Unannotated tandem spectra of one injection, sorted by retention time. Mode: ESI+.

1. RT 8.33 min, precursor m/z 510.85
strong (>30%): 53.32 123.64 162.94 197.07 230.92 275.23 344.85 372.15 372.18 373.18 402.84 421.14 434.82 471.35 472.26 477.28 488.85 495.26 508.33 509.28
medium (5-30%): 56.59

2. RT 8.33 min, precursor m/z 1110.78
strong (>30%): 226.95
medium (5-30%): 101.50 109.42 158.96 237.12 287.19 295.94 297.65 320.88 358.74 430.91 431.92 566.90 634.89 656.32 667.58 776.78 785.00 864.83 878.52 946.68 970.48

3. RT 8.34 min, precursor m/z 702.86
strong (>30%): 158.96 226.95
medium (5-30%): 61.47 90.98 99.83 121.63 123.79 136.52 163.15 184.89 207.09 212.15 219.06 223.10 226.02 265.71 298.90 322.88 325.28 445.26 501.31 700.81

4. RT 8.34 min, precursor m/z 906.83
strong (>30%): 226.95 362.92
medium (5-30%): 129.73 151.89 158.96 219.04 227.96 228.96 235.10 255.99 258.12 286.99 368.91 430.91 439.37 475.43 493.38 498.91 609.09 693.89 702.87 847.76

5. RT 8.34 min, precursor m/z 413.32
strong (>30%): 413.32
medium (5-30%): 75.19 133.10 183.99 208.94 226.07 234.79 262.17 275.54 282.22 313.20 317.26 343.23 348.84 363.15 371.17 372.17 372.93 373.16 411.27 411.38 413.39

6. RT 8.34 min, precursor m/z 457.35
strong (>30%): 53.12 111.04 247.21 387.16 454.27 455.29 457.35 457.55
medium (5-30%): 98.81 216.17 255.06 280.90 337.73 457.50

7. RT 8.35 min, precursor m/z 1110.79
strong (>30%): 226.95 362.93 430.91 498.90 566.89 638.80
medium (5-30%): 123.07 158.96 170.48 233.12 233.33 244.92 399.17 420.32 431.93 498.93 655.85 701.75 703.11 732.92 749.11 772.23

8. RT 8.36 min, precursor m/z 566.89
strong (>30%): 158.97 226.95
medium (5-30%): 68.53 73.37 81.53 131.96 159.96 161.30 162.54 162.94 167.14 184.89 209.92 215.12 219.10 227.05 227.95 298.92 311.13 337.17 531.77 532.87

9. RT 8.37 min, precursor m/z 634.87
strong (>30%): 158.96 226.95
medium (5-30%): 122.10 142.24 170.12 227.95 233.17 246.90 247.06 248.18 252.90 275.08 322.87 342.72 412.84 554.00 581.15 604.86 609.73 610.92 631.44 634.92

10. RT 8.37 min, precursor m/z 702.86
strong (>30%): 158.96 226.95
medium (5-30%): 66.01 68.32 77.30 90.82 107.47 120.99 147.11 158.59 178.92 183.10 252.87 263.11 293.12 301.22 320.15 362.93 366.90 517.75 692.35 701.00

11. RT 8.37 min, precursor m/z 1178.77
strong (>30%): 226.95 362.92 515.32 566.88 702.86 853.64
medium (5-30%): 158.96 190.01 228.97 282.49 294.94 320.25 328.03 337.16 430.92 447.37 472.18 564.81 677.89 683.73 728.52 1178.93

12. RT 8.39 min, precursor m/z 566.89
strong (>30%): 158.96 226.95
medium (5-30%): 133.09 150.23 159.99 164.95 198.98 228.96 285.12 302.21 362.92 415.78 426.80 496.86 518.69 528.45 533.83 541.88 543.35 563.85 564.35 564.41

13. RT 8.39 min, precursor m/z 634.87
strong (>30%): 158.97 226.95
medium (5-30%): 67.30 90.53 97.18 111.84 159.96 188.07 188.52 226.99 231.09 244.88 263.12 267.06 305.17 336.11 502.37 504.39 563.39 599.37 634.56 634.92

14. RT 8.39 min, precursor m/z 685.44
strong (>30%): 685.44
medium (5-30%): 59.71 111.09 117.69 128.00 179.11 226.95 235.15 316.69 345.23 366.91 371.88 379.24 441.32 511.80 598.73 628.25 649.75 682.30 682.45 682.49 685.54

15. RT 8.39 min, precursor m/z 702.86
strong (>30%): 158.96 226.95
medium (5-30%): 58.80 76.86 114.88 159.97 160.96 226.99 227.95 228.96 235.12 274.56 289.93 362.92 460.86 469.83 546.39 623.79 640.46 670.51 699.43 700.48

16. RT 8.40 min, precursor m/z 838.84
strong (>30%): 158.96 226.95 362.93
medium (5-30%): 53.02 113.83 163.59 175.12 209.04 227.00 229.23 294.94 341.17 366.90 403.31 406.89 420.84 430.92 498.90 634.81 701.46 779.75 836.90

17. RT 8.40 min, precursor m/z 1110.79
strong (>30%): 158.96 226.95 294.94 362.92 430.92 498.89 566.89 642.35 852.77
medium (5-30%): 98.28 158.98 159.96 227.96 243.26 279.12 321.89 371.16 431.91 496.95 641.22 787.80 902.72

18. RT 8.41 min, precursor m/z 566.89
strong (>30%): 158.96 226.95 451.25 564.30
medium (5-30%): 46.75 49.92 150.46 165.62 219.10 240.92 252.91 270.92 311.29 322.87 434.89 437.20 451.34 460.81 533.37 545.35 563.37 565.34

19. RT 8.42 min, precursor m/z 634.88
strong (>30%): 158.96 226.95
medium (5-30%): 65.17 118.82 135.05 160.97 165.59 184.89 199.08 204.05 227.95 240.90 358.29 360.88 449.27 502.79 522.32 568.45 632.30 634.75 634.93 635.26

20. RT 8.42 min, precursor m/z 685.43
strong (>30%): 200.12 291.24 683.46 683.64 685.43 685.54
medium (5-30%): 73.06 112.05 200.09 214.89 298.92 334.35 388.86 422.85 465.21 514.40 598.52 632.75 661.94 666.77 672.77 685.58

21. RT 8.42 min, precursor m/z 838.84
strong (>30%): 158.96 226.95 362.93
medium (5-30%): 72.59 111.08 122.54 131.84 164.08 227.96 228.95 231.76 301.20 362.86 362.99 430.92 430.97 452.80 634.37 673.47 702.87 835.73 837.22

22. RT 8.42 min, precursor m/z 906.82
strong (>30%): 226.95 362.92 430.91
medium (5-30%): 54.69 90.11 90.98 138.64 158.97 173.11 199.12 205.22 226.80 238.39 263.37 265.98 294.79 294.94 353.24 371.21 433.18 531.28 781.69

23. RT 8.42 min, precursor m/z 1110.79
strong (>30%): 158.97 226.95 362.93 430.91 498.88 566.89 634.88
medium (5-30%): 55.57 62.64 257.06 294.94 298.91 371.19 541.40 566.88 610.83 651.94 702.85 704.86 719.72 760.01 854.50

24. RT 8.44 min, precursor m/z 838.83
strong (>30%): 158.96 226.95
medium (5-30%): 49.20 102.58 102.69 124.78 128.78 159.99 173.09 294.94 301.21 330.89 349.25 362.93 427.27 430.92 782.64 813.59 816.51 820.19 836.74 837.03

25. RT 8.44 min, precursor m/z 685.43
strong (>30%): 685.44
medium (5-30%): 130.29 154.93 275.19 290.15 302.88 438.84 514.92 570.53 603.54 620.91 626.61 649.14 663.08 669.60 683.38 683.56 683.79 685.50 685.52 685.58 685.63

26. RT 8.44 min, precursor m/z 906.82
strong (>30%): 226.95 362.92
medium (5-30%): 49.69 62.44 82.66 158.96 227.96 294.93 301.21 357.37 362.96 363.94 418.85 427.34 430.92 465.22 498.90 542.87 573.17 683.89 777.11 782.65

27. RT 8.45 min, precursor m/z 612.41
strong (>30%): 366.86 609.75 612.41 612.53
medium (5-30%): 53.62 80.82 132.98 177.05 197.08 203.12 283.29 402.86 475.32 525.37 554.35 555.51 559.42 576.89 577.39 608.91 609.39 610.43

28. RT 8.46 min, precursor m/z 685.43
strong (>30%): 685.43
medium (5-30%): 123.94 277.13 305.21 336.21 377.25 381.92 388.24 415.94 451.29 495.12 601.50 613.16 621.42 625.43 650.43 683.42 683.65 685.65
weak (<5%): 307.16 452.50 599.44

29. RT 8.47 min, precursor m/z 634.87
strong (>30%): 90.98 113.41 158.97 200.25 215.09 222.90 226.95 249.15 263.16 305.16 331.16 361.27 362.92 409.20 419.28 434.38 521.32 605.36 613.69 616.36 634.94
medium (5-30%): 137.13

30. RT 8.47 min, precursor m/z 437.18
strong (>30%): 115.59 136.05 156.97 184.89 193.09 222.12 251.16 301.20 354.25 371.17 372.15 434.26
medium (5-30%): 123.58 250.11 301.32 302.22 319.19 386.27 417.27 437.22
weak (<5%): 55.26

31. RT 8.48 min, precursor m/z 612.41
strong (>30%): 609.39 612.42
medium (5-30%): 123.13 132.99 158.96 193.12 200.94 261.14 279.13 284.25 301.21 333.28 349.17 351.13 502.31 541.34 554.50 609.76 610.06 610.32 610.74 612.05

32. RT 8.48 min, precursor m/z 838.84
strong (>30%): 226.95 362.93
medium (5-30%): 139.08 158.96 176.12 209.08 223.33 227.95 283.12 289.15 294.93 296.23 301.23 349.18 357.64 363.93 430.91 437.19 756.77 793.35 801.54 811.57

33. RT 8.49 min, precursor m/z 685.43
strong (>30%): 685.44
medium (5-30%): 131.05 132.86 147.29 302.22 312.88 343.27 370.20 383.23 436.83 487.31 541.69 580.81 595.56 622.34 647.33 659.54 682.59 682.84 683.79 685.50 685.55

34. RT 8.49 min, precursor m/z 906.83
strong (>30%): 226.95 362.93 430.91
medium (5-30%): 151.03 158.97 225.53 227.96 255.61 277.12 294.95 304.78 343.78 392.54 432.92 434.81 437.20 564.27 569.38 693.89 741.66 777.12 904.62

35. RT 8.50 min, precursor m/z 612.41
strong (>30%): 612.41
medium (5-30%): 158.96 184.97 215.19 226.95 319.14 367.79 487.35 511.12 529.34 549.36 590.07 599.63 602.05 609.45 609.63 609.75 610.32 610.36 610.41 610.91 612.51

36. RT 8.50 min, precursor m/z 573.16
strong (>30%): 163.00 198.13 226.95 263.12 301.20 301.24 302.23 346.95 435.33 445.29 503.39 541.23 552.68 553.35 571.47 571.52 572.86 572.92 573.28 573.35 573.39 573.43

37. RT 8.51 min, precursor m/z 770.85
strong (>30%): 158.96 226.95
medium (5-30%): 50.51 89.12 126.75 137.26 144.94 160.34 182.08 196.78 228.96 230.97 294.94 301.21 362.93 363.93 369.20 395.39 430.93 437.23 563.40 767.65

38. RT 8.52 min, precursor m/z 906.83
strong (>30%): 158.96 226.95 362.92
medium (5-30%): 135.00 139.62 156.53 160.98 163.44 199.03 209.14 242.29 294.93 303.12 362.23 363.93 375.93 428.29 430.90 471.25 498.90 575.24 635.43

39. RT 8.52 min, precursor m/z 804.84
strong (>30%): 226.95 738.49
medium (5-30%): 120.92 192.70 202.99 228.95 295.14 301.21 312.11 320.87 425.92 444.13 462.97 558.31 562.26 701.41 756.50 783.41 785.00 785.54 803.04 804.53

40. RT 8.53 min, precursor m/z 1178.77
strong (>30%): 226.95 362.93 430.92 566.89
medium (5-30%): 201.76 238.24 294.00 302.21 362.98 403.28 407.80 498.88 608.89 635.43 709.15 710.78 724.35 734.84 815.68 836.86 920.06 1075.02

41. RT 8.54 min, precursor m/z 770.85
strong (>30%): 158.96 226.95
medium (5-30%): 91.94 161.05 165.09 194.09 227.95 294.95 362.93 366.90 369.21 430.91 482.21 543.46 559.01 568.36 570.91 588.79 657.40 666.99 683.50 749.85

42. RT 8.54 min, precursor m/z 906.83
strong (>30%): 61.17 158.96 226.95 362.93 430.91 593.24 863.90
medium (5-30%): 115.74 158.99 210.86 227.95 245.13 284.28 298.95 349.23 389.30 437.18 498.88 498.92 581.23 706.48 881.72

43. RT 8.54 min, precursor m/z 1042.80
strong (>30%): 158.96 226.95 430.92
medium (5-30%): 90.57 226.57 227.96 240.25 281.89 294.94 354.82 362.93 377.97 388.91 395.26 418.88 436.27 476.82 498.91 566.94 610.75 782.71 795.52

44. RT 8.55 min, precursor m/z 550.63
strong (>30%): 550.63
medium (5-30%): 125.98 135.00 149.10 177.17 212.15 259.03 298.34 300.11 313.24 324.86 357.87 361.24 365.57 380.78 433.38 481.30 490.59 506.50 519.34 547.84 548.35

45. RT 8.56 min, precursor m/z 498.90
strong (>30%): 90.98 158.97 226.96
medium (5-30%): 66.53 123.08 162.94 163.07 184.89 191.06 249.15 298.91 311.90 319.14 322.87 333.20 344.84 357.19 362.85 371.21 382.26 457.16 496.34

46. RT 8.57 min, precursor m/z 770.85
strong (>30%): 158.96 226.95
medium (5-30%): 54.62 90.98 105.81 111.00 126.50 179.06 193.08 230.59 280.90 295.04 297.15 318.90 371.17 434.91 437.19 507.15 516.76 723.48 764.67 767.44

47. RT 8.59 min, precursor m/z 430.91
strong (>30%): 49.90 87.91 90.98 123.03 129.07 158.96 226.95 228.97 282.79 387.22 429.28 429.32 431.31
medium (5-30%): 105.94 144.94 159.39 226.99 308.80 347.99 371.23 387.53 387.69

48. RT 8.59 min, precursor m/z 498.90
strong (>30%): 90.98 158.96 163.94 443.19 496.32 497.35
medium (5-30%): 63.62 71.68 73.64 125.80 159.96 178.62 184.88 226.95 230.93 288.23 298.91 323.10 441.31 446.41 496.36 499.29

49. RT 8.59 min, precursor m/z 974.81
strong (>30%): 158.97 226.95 362.92
medium (5-30%): 69.72 84.61 85.19 103.40 154.35 166.09 203.82 292.95 294.94 295.09 427.93 430.92 502.86 545.91 555.44 566.88 579.34 676.79 831.66

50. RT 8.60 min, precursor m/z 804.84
strong (>30%): 137.05 158.97 226.95 430.91
medium (5-30%): 88.41 98.74 121.11 227.95 362.94 388.25 398.24 420.80 538.82 555.43 586.90 592.82 624.37 666.59 706.78 715.66 733.14 771.53

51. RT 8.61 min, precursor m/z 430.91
strong (>30%): 79.01 90.98 106.32 115.01 123.05 132.08 158.96 203.10 276.11 311.30 320.13 327.17 413.24 431.24 431.27 431.31
medium (5-30%): 315.22 331.31 355.19 389.20 429.29

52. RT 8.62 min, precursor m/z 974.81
strong (>30%): 226.95 362.92 430.91
medium (5-30%): 147.21 158.96 159.96 169.95 181.08 202.80 226.99 250.03 270.97 294.94 299.34 315.35 364.97 392.81 498.89 498.91 634.88 702.84 918.74

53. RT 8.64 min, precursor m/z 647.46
strong (>30%): 158.97 298.92 330.89 612.42 644.10 647.47
medium (5-30%): 76.53 135.02 144.94 177.08 226.95 252.88 284.87 295.14 306.84 312.88 348.89 386.75 416.87 507.16 611.88 645.48

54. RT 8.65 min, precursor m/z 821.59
strong (>30%): 153.76 157.10 158.97 226.95 234.09 259.11 280.99 330.09 363.24 420.86 461.27 510.81 650.41 682.12 685.44 697.68 760.75 786.56 787.49 802.84 806.89 821.59

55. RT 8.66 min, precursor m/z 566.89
strong (>30%): 158.96 226.95
medium (5-30%): 62.16 90.98 123.09 128.91 162.95 164.09 197.24 228.95 230.92 263.12 312.32 342.85 371.17 377.24 437.20 505.43 520.82 564.32 564.39 564.43

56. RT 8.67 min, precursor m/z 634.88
strong (>30%): 158.96 226.95
medium (5-30%): 83.91 90.98 114.61 150.07 159.96 160.96 217.13 222.13 225.09 267.12 277.11 279.13 301.21 427.29 442.51 461.36 569.31 569.47 606.39 632.61

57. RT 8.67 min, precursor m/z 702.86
strong (>30%): 158.96 226.95
medium (5-30%): 65.73 139.09 190.40 193.07 227.96 230.92 236.05 301.20 317.18 371.16 458.60 467.41 531.24 535.31 617.47 633.42 672.44 672.96 682.76 699.43

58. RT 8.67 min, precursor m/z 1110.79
strong (>30%): 226.95 294.93 430.91 431.91
medium (5-30%): 61.64 71.90 121.98 157.20 158.96 228.95 237.07 269.61 298.90 298.94 338.90 422.89 498.90 566.89 592.97 631.30 766.09 841.42

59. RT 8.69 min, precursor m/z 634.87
strong (>30%): 158.96 226.95
medium (5-30%): 97.48 124.96 140.08 150.19 152.14 152.88 159.98 227.96 228.13 228.96 243.95 251.05 253.09 294.94 295.54 366.68 544.32 609.74 616.43 635.27

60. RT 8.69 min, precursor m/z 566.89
strong (>30%): 158.96 226.95
medium (5-30%): 82.42 90.98 104.32 149.10 188.91 207.53 226.98 228.95 252.90 285.13 413.17 413.23 415.28 435.77 499.26 520.99 536.35 563.37 564.39 565.38

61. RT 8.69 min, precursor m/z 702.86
strong (>30%): 158.96 226.95
medium (5-30%): 63.81 110.17 132.99 137.13 227.95 231.93 312.89 362.93 443.36 447.22 449.28 578.33 641.48 649.42 665.95 671.96 672.91 675.94 683.45 699.66

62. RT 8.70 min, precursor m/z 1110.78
strong (>30%): 226.95 362.92 430.91 498.91 535.47
medium (5-30%): 116.38 123.52 158.99 227.96 269.13 330.88 363.92 363.94 373.31 441.31 512.31 566.88 571.52 607.39 634.88 733.91 737.73

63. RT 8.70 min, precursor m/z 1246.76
strong (>30%): 226.95 362.92 714.76
medium (5-30%): 69.37 144.62 175.31 229.01 247.06 397.12 444.05 507.24 531.94 565.05 571.90 634.85 748.30 770.85 791.24 805.89 876.99 948.05 1038.42

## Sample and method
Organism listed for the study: Actinomyces
MS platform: maXis
Project: ICBG Stuffs Upload
Tags: proteomics
